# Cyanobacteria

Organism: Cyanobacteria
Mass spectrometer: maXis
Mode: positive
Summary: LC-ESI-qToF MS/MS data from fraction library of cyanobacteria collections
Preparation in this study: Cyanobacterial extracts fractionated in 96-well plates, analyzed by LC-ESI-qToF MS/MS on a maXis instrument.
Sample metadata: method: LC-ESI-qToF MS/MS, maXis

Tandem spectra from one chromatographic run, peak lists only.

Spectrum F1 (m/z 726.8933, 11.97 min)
{"mz_values": [119.1150, 386.4203, 392.4181, 420.9986, 547.5596, 655.6927, 657.6769, 681.6460, 682.6588, 683.6608, 685.6127, 686.6150, 723.6941, 724.6476], "intensity_values": [100, 30, 47, 29, 31, 29, 36, 45, 38, 29, 83, 40, 34, 38]}

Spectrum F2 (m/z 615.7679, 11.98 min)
{"mz_values": [159.0066, 167.0577, 199.1584, 227.0157, 227.2664, 344.3094, 413.0242, 431.0192, 433.0436, 481.3960, 527.5179, 597.6238, 613.5049, 613.6264], "intensity_values": [32, 21, 25, 33, 20, 19, 32, 26, 28, 20, 23, 19, 100, 19]}

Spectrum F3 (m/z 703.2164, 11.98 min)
{"mz_values": [159.0064, 227.0103, 363.0316, 402.0408, 431.0264, 499.0312, 560.4333, 567.0368, 569.0682, 619.4530, 631.6501, 699.6849, 700.4326, 701.5802], "intensity_values": [13, 100, 25, 11, 31, 16, 12, 32, 11, 11, 14, 13, 11, 28]}

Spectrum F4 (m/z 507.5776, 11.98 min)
{"mz_values": [153.2016, 215.1160, 243.1860, 243.2915, 305.0495, 371.2588, 422.4065, 437.3482, 438.3539, 441.4139, 442.4172, 464.6539, 498.5933, 504.4160], "intensity_values": [47, 49, 59, 61, 84, 59, 47, 100, 47, 61, 80, 47, 52, 64]}

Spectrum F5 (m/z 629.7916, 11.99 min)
{"mz_values": [317.3702, 318.3750, 319.3760, 373.4256, 374.4269, 431.1337, 627.8428, 629.7990], "intensity_values": [11, 2, 1, 2, 1, 1, 1, 100]}

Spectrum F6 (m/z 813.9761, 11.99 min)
{"mz_values": [447.4509, 461.4699, 462.4702, 463.4796, 507.5344, 508.5405, 534.5352, 534.6160, 535.5437, 536.5482, 537.5490, 538.5454, 811.9687, 813.9834], "intensity_values": [3, 4, 6, 2, 3, 3, 31, 2, 100, 33, 13, 2, 2, 92]}

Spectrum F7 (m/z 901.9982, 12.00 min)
{"mz_values": [227.0669, 533.5268, 534.5289, 592.5699, 593.5785, 594.5841, 635.1960, 703.2355, 771.2450, 794.9120, 881.9708, 882.9749, 899.9956, 902.0057], "intensity_values": [12, 25, 13, 27, 44, 22, 10, 10, 10, 9, 24, 20, 59, 100]}

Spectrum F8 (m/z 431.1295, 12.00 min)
{"mz_values": [159.0445, 198.0769, 227.0681, 228.0719, 237.0254, 317.3152, 363.4377, 365.3942, 375.3906, 415.4790, 428.5059, 429.3888, 429.4609, 429.5053], "intensity_values": [11, 9, 100, 9, 8, 6, 6, 8, 6, 5, 6, 5, 6, 14]}

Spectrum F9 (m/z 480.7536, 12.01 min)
{"mz_values": [100.1226, 132.1546, 199.2045, 295.0937, 318.2553, 346.0652, 380.4161, 433.5153, 441.5256, 442.5229, 474.5408, 477.5455, 478.5281, 480.7592], "intensity_values": [4, 4, 4, 5, 4, 4, 5, 4, 13, 7, 5, 5, 8, 100]}

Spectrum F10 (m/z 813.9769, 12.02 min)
{"mz_values": [227.0607, 433.4528, 447.4321, 462.4637, 507.5355, 524.8905, 533.5028, 534.5215, 535.5312, 536.5359, 537.5374, 607.5952, 674.2282, 813.9655], "intensity_values": [2, 2, 2, 2, 3, 2, 2, 29, 61, 20, 6, 1, 2, 100]}

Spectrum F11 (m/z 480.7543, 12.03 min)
{"mz_values": [207.1992, 261.7873, 294.3212, 311.3762, 329.0704, 379.3828, 389.6970, 413.4552, 434.5204, 441.2251, 441.5073, 442.5211, 447.0085, 480.7480], "intensity_values": [5, 4, 5, 4, 5, 5, 6, 6, 5, 5, 16, 13, 7, 100]}

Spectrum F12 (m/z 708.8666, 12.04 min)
{"mz_values": [227.0611, 439.4153, 495.5067, 496.5070, 551.5974, 552.6006, 553.6163, 607.6849, 608.6961, 663.7780, 664.7708, 665.7922, 705.7501, 708.8563], "intensity_values": [20, 25, 100, 46, 51, 18, 12, 27, 20, 82, 30, 12, 22, 58]}
